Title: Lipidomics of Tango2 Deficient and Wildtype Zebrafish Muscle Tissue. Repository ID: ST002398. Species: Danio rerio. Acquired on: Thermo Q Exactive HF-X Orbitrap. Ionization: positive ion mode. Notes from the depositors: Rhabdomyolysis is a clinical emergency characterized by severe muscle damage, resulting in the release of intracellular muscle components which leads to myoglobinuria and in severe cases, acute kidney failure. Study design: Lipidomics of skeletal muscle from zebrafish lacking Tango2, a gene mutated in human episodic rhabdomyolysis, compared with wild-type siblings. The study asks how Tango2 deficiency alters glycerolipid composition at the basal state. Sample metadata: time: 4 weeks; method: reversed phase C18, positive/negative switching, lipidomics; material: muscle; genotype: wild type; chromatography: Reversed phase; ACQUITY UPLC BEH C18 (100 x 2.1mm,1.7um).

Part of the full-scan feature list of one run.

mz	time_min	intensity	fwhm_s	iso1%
680.6554	12.98	1.8e7	5	-
923.7720	12.98	1.7e7	15	65
926.7242	12.98	1.4e7	10	68
606.6184	12.98	1.3e7	7	46
662.6449	12.98	1.1e7	12	-
833.6065	12.98	7.4e6	8	-
883.7384	12.98	6.4e6	21	-
843.7112	12.98	4.1e6	7	-
783.7952	12.98	4.0e6	12	-
649.6328	12.98	3.4e6	10	-
949.7872	13.00	2.2e7	15	67
786.6626	13.00	1.8e7	15	-
712.6815	13.00	1.1e7	14	46
760.6437	13.00	6.1e6	14	57
835.7230	13.00	5.3e6	12	-
935.6531	13.02	5.1e7	8	68
970.7502	13.02	2.0e7	8	74
959.7939	13.02	1.5e7	10	-
985.8075	13.02	1.3e7	10	74
956.7654	13.02	1.1e7	5	79
943.7991	13.02	9.0e6	14	54
904.7040	13.02	8.3e6	5	-
969.8118	13.02	7.7e6	14	68
807.6502	13.02	7.1e6	16	-
652.6566	13.02	6.5e6	11	-
829.6320	13.02	6.2e6	12	41
529.4254	13.02	5.3e6	15	-
1025.8012	13.02	5.0e6	8	-
834.7184	13.02	4.9e6	12	-
999.7841	13.02	4.7e6	7	88
634.6492	13.02	4.6e6	7	-
991.7985	13.02	3.1e6	5	-
883.6766	13.02	3.1e6	16	-
1721.4696	13.02	3.0e6	51	-
264.2687	13.05	2.9e7	7	17
636.6290	13.05	1.8e7	7	49
600.6082	13.05	1.8e7	5	43
833.6665	13.05	1.0e7	12	-
642.6382	13.05	1.0e7	5	53
869.7219	13.05	9.9e6	27	-
